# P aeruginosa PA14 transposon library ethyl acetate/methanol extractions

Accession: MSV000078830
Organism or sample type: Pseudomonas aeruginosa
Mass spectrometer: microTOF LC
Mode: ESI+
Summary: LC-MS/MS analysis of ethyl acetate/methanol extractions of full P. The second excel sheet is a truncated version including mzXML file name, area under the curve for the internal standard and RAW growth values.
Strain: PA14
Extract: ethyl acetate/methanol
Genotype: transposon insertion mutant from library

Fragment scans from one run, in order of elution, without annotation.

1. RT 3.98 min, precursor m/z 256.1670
mass/charge;RelativeIntensity
130.0630;22
147.0652;17
158.0544;16
159.0634;66
160.0803;16
172.0755;43
173.0933;22
175.0631;57
176.0579;21
184.0691;43
185.0794;45
186.0566;42
188.0631;26
195.1125;29
200.0674;58
214.1000;18
227.0399;24
256.1679;100

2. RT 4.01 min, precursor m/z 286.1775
mass/charge;RelativeIntensity
91.0494;12
158.0626;19
159.0687;64
172.0714;18
174.0565;20
175.0592;44
183.0674;20
184.0770;55
186.0820;19
188.0704;32
196.0666;12
198.0896;59
200.0760;15
217.0765;12
226.1254;20
265.9713;15
284.1846;15
286.1788;100

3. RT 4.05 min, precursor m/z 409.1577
mass/charge;RelativeIntensity
116.9898;6
180.0472;7
204.0271;5
217.1329;6
227.1554;5
235.1115;6
249.0948;8
264.1136;5
299.0750;8
353.2264;5
409.1606;100

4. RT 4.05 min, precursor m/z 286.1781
mass/charge;RelativeIntensity
88.0755;7
120.0500;7
147.0653;11
158.0589;10
159.0668;48
175.0628;23
176.0692;11
183.0647;12
184.0717;24
185.0770;11
186.0610;17
187.0553;7
188.0721;9
198.0947;23
199.0995;8
212.1024;7
284.2001;10
286.1785;100

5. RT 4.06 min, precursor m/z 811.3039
mass/charge;RelativeIntensity
137.0684;5
144.8551;11
244.1198;5
247.0768;5
271.1210;6
292.1813;6
294.1786;5
335.2628;6
395.0828;6
409.1815;5
422.2560;5
425.1279;100
426.1386;37
427.1385;11
477.8352;7
576.3804;10

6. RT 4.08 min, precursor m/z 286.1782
mass/charge;RelativeIntensity
117.0587;13
146.0587;13
156.0794;8
158.0578;15
159.0668;31
160.0692;11
162.0542;34
172.0730;26
175.0602;42
183.0676;13
184.0755;54
185.0812;9
197.0943;10
198.0889;52
202.0869;9
212.1038;11
270.1814;12
286.1805;100

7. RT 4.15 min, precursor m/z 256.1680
mass/charge;RelativeIntensity
133.0684;11
146.0624;26
147.0673;15
159.0668;83
160.0776;12
168.0821;33
172.0744;42
174.0877;10
175.0612;90
184.0757;62
185.0816;68
186.0562;39
187.0591;10
188.0689;34
202.0863;10
207.0524;10
217.2178;13
256.1653;100

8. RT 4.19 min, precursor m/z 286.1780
mass/charge;RelativeIntensity
145.0549;9
147.0696;12
158.0608;20
159.0659;59
162.0567;21
172.0723;31
175.0589;17
176.0671;20
183.0666;18
184.0726;51
185.0768;31
186.0794;13
198.0912;48
212.1062;16
226.1159;10
240.1404;12
284.1971;29
286.1782;100

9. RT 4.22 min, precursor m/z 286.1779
mass/charge;RelativeIntensity
147.0618;10
159.0666;61
162.0574;10
172.0715;37
173.0770;21
175.0601;31
176.0680;11
183.0669;19
184.0730;52
185.0820;12
186.0583;39
188.0712;14
189.0720;9
198.0894;45
199.0918;11
212.1072;10
284.1965;20
286.1793;100

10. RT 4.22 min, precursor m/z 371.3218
mass/charge;RelativeIntensity
137.1133;5
147.0810;8
150.0879;6
159.0581;7
173.0099;5
173.0854;4
184.0708;6
211.0892;5
226.1481;6
255.2311;5
268.2639;100
269.2670;21
270.1831;13
270.2719;5
271.1891;12
272.1969;34
273.1992;6
369.3035;5

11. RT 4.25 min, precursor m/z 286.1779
mass/charge;RelativeIntensity
146.0567;13
158.0573;13
159.0647;71
160.0679;12
162.0534;34
172.0760;34
175.0609;38
183.0627;19
184.0720;48
185.0789;18
186.0804;17
188.0703;8
198.0898;39
199.0889;13
226.1234;7
254.1501;7
284.1984;28
286.1798;100

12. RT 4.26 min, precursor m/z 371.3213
mass/charge;RelativeIntensity
172.0717;13
185.0817;11
210.0804;8
212.2200;7
268.2629;100
269.2645;29
269.9883;7
270.1833;24
270.8335;4
271.1857;10
272.1980;83
273.1897;10
274.1836;15
352.1844;9
368.4180;7
369.2903;7
369.4250;6

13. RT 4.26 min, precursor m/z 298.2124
mass/charge;RelativeIntensity
159.0657;79
160.0695;33
172.0745;100
173.0807;11
175.0444;12
183.0962;12
184.0748;23
186.0927;41
200.1034;16
202.1464;13
255.1674;13
266.9906;17
282.2747;13
296.2026;53

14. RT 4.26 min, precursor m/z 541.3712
mass/charge;RelativeIntensity
270.1837;100
271.1865;11
272.1986;51
273.1975;9

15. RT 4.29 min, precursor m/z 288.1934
mass/charge;RelativeIntensity
146.0591;6
158.0570;10
159.0652;42
160.0700;7
162.0515;15
172.0736;10
175.0604;14
176.0675;3
183.0660;5
184.0755;17
185.0783;6
186.0850;11
188.0698;10
198.0893;27
212.1066;4
269.1719;4
286.1781;33
288.1967;100

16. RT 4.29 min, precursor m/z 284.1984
mass/charge;RelativeIntensity
146.0632;15
156.0783;12
158.0601;15
159.0655;73
160.0695;21
162.0541;13
172.0721;26
174.0547;17
175.0641;39
183.0710;18
184.0777;73
185.0840;23
186.0635;33
188.0784;12
196.0731;11
198.0889;100
202.0829;14
284.2019;56

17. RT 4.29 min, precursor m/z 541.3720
mass/charge;RelativeIntensity
270.1842;100
271.1861;13
272.1986;79
273.2021;7

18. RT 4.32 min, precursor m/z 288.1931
mass/charge;RelativeIntensity
158.0579;12
159.0668;41
160.0729;6
162.0547;12
172.0760;16
175.0621;20
176.0685;6
183.0681;9
184.0764;23
185.0818;7
186.0836;10
188.0706;5
198.0911;40
199.0975;16
212.1044;7
240.1419;8
286.1805;69
288.1956;100

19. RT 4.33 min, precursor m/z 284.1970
mass/charge;RelativeIntensity
146.0631;8
158.0591;10
159.0651;33
162.0551;18
172.0756;23
174.0544;11
175.0608;11
183.0687;22
184.0746;66
185.0813;17
186.0580;14
188.0691;6
198.0899;100
199.0983;11
212.1081;19
226.1226;14
240.1354;12
284.2000;7

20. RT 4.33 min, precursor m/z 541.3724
mass/charge;RelativeIntensity
270.1845;100
271.1882;20
272.2010;68
273.1980;7

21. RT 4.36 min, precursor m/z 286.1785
mass/charge;RelativeIntensity
146.0608;13
158.0590;13
159.0665;80
160.0731;11
162.0555;19
172.0743;31
175.0602;32
183.0674;15
184.0745;62
185.0786;14
186.0819;15
188.0685;11
198.0913;57
199.0921;13
226.1258;7
240.1377;12
284.2006;10
286.1795;100

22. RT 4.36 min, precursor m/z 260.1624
mass/charge;RelativeIntensity
146.0653;6
147.0674;6
159.0616;3
174.0574;3
175.0624;58
176.0601;7
186.0564;13
187.0612;5
188.0637;10
189.0791;3
190.0831;3
202.0747;6
258.1478;8
260.1635;100

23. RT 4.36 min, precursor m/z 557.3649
mass/charge;RelativeIntensity
191.1705;4
231.1017;4
233.8229;6
270.1861;100
271.1867;25
272.2006;40
273.2067;8
284.2023;7
286.1792;52
288.1959;45
289.1957;5
350.4164;7
352.1248;5
437.1894;8

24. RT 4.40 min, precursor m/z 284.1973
mass/charge;RelativeIntensity
130.0642;39
146.0636;24
159.0674;57
160.0788;12
172.0718;56
174.0590;11
175.0619;31
176.0663;13
183.0672;17
184.0738;63
186.0558;45
188.0678;27
198.0897;37
200.0734;12
212.1015;23
213.0937;9
226.1241;9
284.1980;100

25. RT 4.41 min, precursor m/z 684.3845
mass/charge;RelativeIntensity
175.0781;5
209.1113;5
259.0923;6
268.9627;5
270.1846;100
271.1878;11
272.2005;87
273.2048;7
283.2608;6
288.1849;6
292.1699;7
342.3018;8
413.2580;7
437.1950;10
451.0764;6
519.8383;7

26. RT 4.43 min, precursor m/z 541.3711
mass/charge;RelativeIntensity
270.1841;100
271.1860;20
272.1997;47
273.2031;9

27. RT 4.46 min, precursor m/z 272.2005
mass/charge;RelativeIntensity
159.0681;39
160.0719;7
168.0803;3
172.0758;17
173.0805;4
184.0756;18
185.0820;9
186.0880;4
198.0898;2
270.1861;26
272.2022;100

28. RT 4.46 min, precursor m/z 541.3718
mass/charge;RelativeIntensity
270.1840;47
271.1873;10
272.2006;100
273.2029;14

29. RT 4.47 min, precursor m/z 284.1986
mass/charge;RelativeIntensity
103.0564;5
130.0606;6
146.0546;12
147.0656;10
159.0667;54
162.0464;7
172.0725;11
173.0815;13
174.0542;11
175.0634;28
184.0715;10
185.0760;9
186.0509;21
188.0693;14
198.0910;28
202.0835;8
212.1071;15
284.1999;100

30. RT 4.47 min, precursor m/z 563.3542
mass/charge;RelativeIntensity
146.0623;10
162.0464;8
196.0757;12
202.1016;7
270.1804;17
272.1970;67
273.2034;58
274.2010;18
288.1943;48
289.2017;28
292.1635;46
293.1740;11
294.1855;100
295.1931;8
296.2042;15
311.1737;11
312.2135;9
371.1431;10

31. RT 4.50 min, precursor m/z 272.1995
mass/charge;RelativeIntensity
159.0676;41
160.0706;4
168.0782;2
172.0747;22
173.0800;5
175.0603;3
184.0753;15
185.0807;9
186.0879;6
198.0939;2
270.1852;27
272.2001;100

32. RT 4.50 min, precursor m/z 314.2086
mass/charge;RelativeIntensity
144.0495;14
158.0710;11
159.0659;40
160.0791;16
163.0544;11
173.0772;10
174.0595;23
175.0604;22
184.0751;21
190.0710;10
197.0859;12
198.0894;13
199.0955;10
213.1039;10
226.1152;12
247.0974;10
268.2639;15
314.2087;100

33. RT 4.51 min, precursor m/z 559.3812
mass/charge;RelativeIntensity
177.0750;6
185.0912;6
223.1770;10
259.2781;6
268.8670;4
270.1865;35
272.1988;100
273.2054;38
274.1709;8
284.1746;8
285.1964;8
287.1914;13
288.1975;79
289.2003;26
294.1903;9
298.2173;9
299.2301;8

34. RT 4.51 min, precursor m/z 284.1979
mass/charge;RelativeIntensity
146.0594;17
159.0680;37
168.0774;12
172.0744;30
173.0829;11
174.0525;51
175.0647;49
184.0748;22
185.0798;24
186.0593;100
188.0685;24
199.0965;13
200.0713;13
201.0792;11
202.0857;25
216.1014;12
231.1702;11
284.2022;88

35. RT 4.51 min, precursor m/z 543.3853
mass/charge;RelativeIntensity
162.0467;5
172.0723;8
185.0948;7
258.2834;5
270.1828;59
271.1839;7
271.9620;7
272.1989;100
273.2027;25
273.7520;4
288.2016;5
311.1786;5
395.8951;5
397.2660;5

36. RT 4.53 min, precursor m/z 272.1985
mass/charge;RelativeIntensity
159.0672;50
160.0699;5
172.0751;22
173.0838;7
175.0638;5
184.0761;24
185.0817;11
186.0854;6
270.1856;35
272.2011;100

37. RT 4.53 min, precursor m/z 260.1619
mass/charge;RelativeIntensity
119.0744;4
120.0711;3
133.0536;5
146.0594;10
147.0625;8
148.0645;4
161.0500;3
162.0547;5
175.0632;65
176.0630;6
186.0553;13
187.0560;3
188.0679;6
190.0492;4
199.0594;3
202.0836;3
258.1500;8
260.1630;100

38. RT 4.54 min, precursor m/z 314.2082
mass/charge;RelativeIntensity
146.0640;11
158.0623;10
159.0671;74
160.0743;20
162.0524;15
172.0751;17
174.0596;11
175.0587;13
188.0661;14
196.0758;13
198.0919;15
212.1049;10
230.1148;8
254.1103;8
285.1962;8
296.1943;21
312.1898;15
314.2098;100

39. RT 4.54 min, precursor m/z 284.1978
mass/charge;RelativeIntensity
146.0576;14
156.0737;8
159.0662;31
160.0647;8
172.0779;18
174.0558;13
175.0611;86
184.0754;14
185.0845;19
186.0583;60
187.0659;9
188.0667;41
198.0962;10
200.0695;21
202.0774;8
207.9890;8
214.0916;8
284.2007;100

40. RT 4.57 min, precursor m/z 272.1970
mass/charge;RelativeIntensity
146.0621;4
147.0669;2
159.0661;37
160.0720;6
168.0771;3
172.0755;12
173.0771;6
175.0617;11
176.0666;2
184.0756;23
185.0800;13
186.0569;7
188.0686;2
198.0900;4
201.0697;2
202.0880;2
270.1835;30
272.1996;100

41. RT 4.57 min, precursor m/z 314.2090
mass/charge;RelativeIntensity
146.0647;8
158.0599;12
159.0663;68
162.0538;17
171.0700;6
172.0721;39
174.0557;7
183.0650;7
184.0736;22
185.0916;6
188.0671;8
196.0755;6
198.0899;27
210.0852;7
224.1037;8
297.1930;7
312.2020;8
314.2120;100

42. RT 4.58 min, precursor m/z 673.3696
mass/charge;RelativeIntensity
158.9775;15
184.9123;16
211.1260;19
273.0558;16
292.1596;15
314.1875;15
315.0984;36
333.1125;21
359.1936;17
381.2603;100
408.3181;17
421.2480;14
503.2480;41
527.3231;24
528.3195;14
555.1997;14
644.3551;16
671.6437;13

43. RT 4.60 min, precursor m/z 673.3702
mass/charge;RelativeIntensity
211.1260;16
229.1485;8
260.1712;8
284.1740;12
315.1039;56
316.1171;9
325.1854;8
333.1064;23
357.1910;10
377.2094;12
379.1431;8
381.2565;89
486.2463;8
503.2469;36
527.3085;17
591.2740;10
671.3464;9
673.3785;100

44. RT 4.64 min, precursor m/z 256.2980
mass/charge;RelativeIntensity
186.0524;12
188.0807;3
201.0786;3
256.3006;100

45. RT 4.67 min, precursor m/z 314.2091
mass/charge;RelativeIntensity
146.0593;13
156.0813;9
158.0584;19
159.0683;51
160.0739;10
162.0521;21
172.0751;12
175.0633;15
176.0652;20
184.0725;27
185.0828;17
188.0689;12
189.0758;9
196.0805;9
198.0896;10
224.1075;8
312.2728;10
314.2116;100

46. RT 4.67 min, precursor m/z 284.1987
mass/charge;RelativeIntensity
146.0643;7
147.0676;9
158.0625;6
159.0666;33
168.0849;12
172.0759;25
174.0531;8
175.0611;44
184.0772;28
185.0826;29
186.0560;88
187.0546;12
188.0643;14
198.0923;8
200.0787;7
201.0690;6
202.0899;13
284.2003;100

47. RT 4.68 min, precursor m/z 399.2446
mass/charge;RelativeIntensity
85.1040;7
96.0113;9
99.0834;7
183.0618;8
186.1015;9
188.9822;10
219.1758;8
239.0569;5
285.0448;7
296.2952;100
297.2940;16
298.2213;72
299.2162;16
368.2623;9

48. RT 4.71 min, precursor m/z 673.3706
mass/charge;RelativeIntensity
187.0582;7
211.1308;12
229.0618;9
315.1089;48
317.1180;9
333.1071;13
358.1933;7
359.2321;8
381.2632;62
382.2596;14
393.2226;9
473.4285;8
503.2559;26
516.6179;8
527.3207;10
528.3207;9
531.4871;8
673.3775;100

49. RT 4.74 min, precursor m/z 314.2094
mass/charge;RelativeIntensity
158.0600;9
159.0677;24
160.0736;9
162.0520;8
172.0751;17
174.0527;6
175.0630;28
184.0712;19
188.0677;8
189.0777;6
198.0905;15
199.1064;5
200.0949;7
216.0973;7
296.2031;12
297.2043;6
312.2256;15
314.2122;100

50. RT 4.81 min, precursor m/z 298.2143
mass/charge;RelativeIntensity
146.0623;2
159.0684;22
168.0819;2
172.0744;37
173.0850;4
175.0584;4
184.0754;14
185.0800;11
186.0873;7
187.0961;2
197.0758;4
198.0927;9
199.0942;2
210.0921;6
212.0998;2
224.1081;3
296.2005;13
298.2166;100

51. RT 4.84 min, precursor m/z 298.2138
mass/charge;RelativeIntensity
158.0627;5
159.0663;46
160.0762;3
168.0826;4
172.0727;20
173.0774;3
183.0673;3
184.0752;35
185.0841;14
186.0916;8
197.0766;3
198.0944;4
199.0952;4
210.0923;8
296.1970;18
298.2162;100

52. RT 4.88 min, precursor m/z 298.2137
mass/charge;RelativeIntensity
158.0540;4
159.0688;27
160.0685;3
168.0823;8
172.0764;17
173.0817;4
174.0889;1
183.0644;2
184.0759;29
185.0815;12
186.0872;8
198.0881;3
210.0881;6
211.0881;2
212.1054;2
214.1209;2
296.1982;5
298.2145;100

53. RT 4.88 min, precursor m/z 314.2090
mass/charge;RelativeIntensity
132.0409;4
147.0675;5
159.0670;20
160.0728;8
162.0560;5
172.0777;10
174.0527;4
175.0606;19
184.0740;22
185.0793;12
186.0881;6
188.0688;14
189.0761;10
198.0926;20
199.0982;7
212.1092;5
312.2289;23
314.2114;100

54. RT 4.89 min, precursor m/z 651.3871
mass/charge;RelativeIntensity
97.0636;13
111.1160;10
119.0605;5
129.0543;8
135.1161;7
153.1271;100
154.1310;11
171.0676;8
171.1350;89
189.1502;9
195.0596;6
239.0896;10
257.1011;6
275.1125;7
293.1243;6
294.1210;5
339.2081;6
341.2658;5

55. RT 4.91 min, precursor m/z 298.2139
mass/charge;RelativeIntensity
130.0634;2
158.0581;2
159.0677;33
160.0699;3
168.0769;2
172.0750;16
173.0818;6
183.0709;2
184.0755;24
185.0824;11
186.0889;4
198.0936;3
212.1061;1
298.2159;100

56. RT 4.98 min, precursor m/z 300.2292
mass/charge;RelativeIntensity
159.0671;26
160.0740;4
168.0777;4
172.0745;17
184.0745;27
185.0824;17
186.0862;3
198.0883;3
298.2149;59
300.2307;100

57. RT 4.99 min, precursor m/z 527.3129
mass/charge;RelativeIntensity
170.0377;6
187.0507;7
211.1273;35
212.1275;9
253.1353;7
300.1011;7
300.2283;7
331.2366;6
357.1849;91
358.1933;8
371.1428;7
381.2624;64
382.2707;20
383.2625;12
419.1834;8
481.2551;7
525.2889;10
527.3154;100

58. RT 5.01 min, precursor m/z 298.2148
mass/charge;RelativeIntensity
159.0679;22
160.0750;2
168.0803;3
172.0761;13
173.0808;2
184.0761;34
185.0824;20
186.0887;7
198.0919;4
199.0929;1
298.2181;100

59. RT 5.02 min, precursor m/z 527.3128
mass/charge;RelativeIntensity
87.0439;6
125.1101;6
127.0354;10
169.0504;6
187.0533;13
211.1281;62
212.1339;7
245.0276;5
288.1969;5
330.1477;6
357.1861;64
358.1969;10
359.2000;5
381.2620;59
382.2630;17
448.2801;6
471.1160;6
527.3204;100

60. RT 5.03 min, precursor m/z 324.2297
mass/charge;RelativeIntensity
82.0740;9
145.0473;9
156.0818;11
159.0662;31
160.0809;8
170.0548;8
172.0744;51
173.0782;10
182.0461;9
184.0754;23
185.0861;8
186.0934;6
196.0849;9
198.0925;30
199.0987;13
200.1041;6
261.1495;8
324.2317;100

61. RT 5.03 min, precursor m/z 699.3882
mass/charge;RelativeIntensity
146.9807;5
211.1265;7
239.1562;5
298.2162;25
299.2220;13
300.2319;100
301.2330;18
315.1060;7
360.1857;6
371.1682;11
407.2781;30
408.2763;7
409.2903;16
421.2311;17
422.2308;7
448.6851;8
503.2648;7
553.3298;6

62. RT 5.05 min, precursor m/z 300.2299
mass/charge;RelativeIntensity
159.0668;31
160.0735;3
168.0822;2
172.0760;13
173.0797;4
184.0759;18
185.0825;7
186.0881;4
198.0896;2
298.2167;37
300.2335;100

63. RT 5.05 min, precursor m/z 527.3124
mass/charge;RelativeIntensity
91.0558;5
169.0459;5
187.0532;6
211.1308;62
212.1321;11
229.1300;5
315.1610;6
315.2968;6
330.1481;5
341.2194;6
357.1859;65
358.1881;24
381.2597;77
382.2720;9
409.1959;6
421.2529;5
499.5505;8
527.3171;100

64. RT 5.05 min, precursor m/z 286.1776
mass/charge;RelativeIntensity
146.0573;7
147.0701;10
162.0550;5
174.0538;7
175.0646;37
176.0679;4
180.1420;4
186.0547;51
187.0603;9
188.0702;13
189.0837;4
190.0888;5
201.0852;6
202.0804;8
216.0992;4
284.2245;4
284.3292;22
286.1812;100

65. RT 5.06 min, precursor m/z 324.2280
mass/charge;RelativeIntensity
159.0655;36
168.0794;8
172.0744;65
173.0804;14
184.0770;25
185.0819;17
186.0961;6
187.0862;5
192.0448;6
198.0919;54
200.1104;14
201.1246;5
210.0934;11
211.0989;6
212.1096;8
226.1199;8
256.1675;6
324.2327;100

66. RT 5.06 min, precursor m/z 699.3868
mass/charge;RelativeIntensity
298.2132;75
299.2352;9
300.2316;100
301.2328;25
315.1069;51
333.1232;11
407.2710;36
407.9203;11
408.2666;16
409.2937;22
421.2320;45
455.2038;10
503.2513;13
520.0735;10
553.3330;14
554.3338;11
555.3368;11
699.3843;33

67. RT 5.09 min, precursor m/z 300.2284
mass/charge;RelativeIntensity
79.9113;4
132.0729;3
137.9956;3
158.0548;3
159.0651;46
160.0670;6
168.1068;3
172.0739;24
173.0800;5
174.0596;3
184.0727;35
185.0772;21
186.0634;6
188.0724;3
200.0679;3
212.1185;3
298.2141;61
300.2304;100

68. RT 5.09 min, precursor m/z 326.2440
mass/charge;RelativeIntensity
145.0522;3
159.0677;23
160.0770;2
172.0752;40
173.0806;9
183.0670;5
184.0771;19
185.0841;8
186.0899;9
198.0908;25
199.0984;7
200.1065;4
224.1014;5
297.2594;2
324.2308;55
326.2480;100

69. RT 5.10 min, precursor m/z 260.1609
mass/charge;RelativeIntensity
146.0624;10
147.0656;11
161.0419;7
162.0547;5
162.9404;10
174.0680;6
175.0599;41
176.0669;5
187.0597;7
188.0709;7
202.0745;3
216.9924;4
258.1520;5
260.1630;100

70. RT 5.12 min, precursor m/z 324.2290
mass/charge;RelativeIntensity
146.0381;4
159.0664;16
160.0752;13
172.0758;42
173.0813;13
183.0861;4
184.0738;37
185.0824;14
186.0878;9
187.0979;5
190.0792;5
198.0923;42
199.1006;22
200.0946;4
203.7995;5
224.1106;8
228.1364;4
324.2312;100

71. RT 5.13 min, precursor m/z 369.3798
mass/charge;RelativeIntensity
324.3259;100
325.3291;18
369.3793;11

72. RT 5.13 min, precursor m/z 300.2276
mass/charge;RelativeIntensity
132.0773;15
145.0854;16
159.0699;64
161.0740;19
168.0817;12
172.0739;69
173.0901;14
184.0732;94
185.0842;33
186.0836;18
188.0808;14
198.0979;16
210.0898;12
226.1094;15
241.9931;26
254.2825;21
259.0721;14
298.2116;100

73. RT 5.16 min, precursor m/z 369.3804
mass/charge;RelativeIntensity
324.3263;100
325.3291;21
326.3279;4
369.3797;12

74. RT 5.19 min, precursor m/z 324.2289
mass/charge;RelativeIntensity
159.0670;28
160.0751;12
168.0816;7
172.0747;58
173.0805;9
183.0660;7
184.0751;25
185.0818;10
186.0904;11
187.0867;2
198.0905;32
199.1003;5
210.0930;8
211.1013;4
212.1021;4
225.1118;6
226.1194;4
324.2313;100
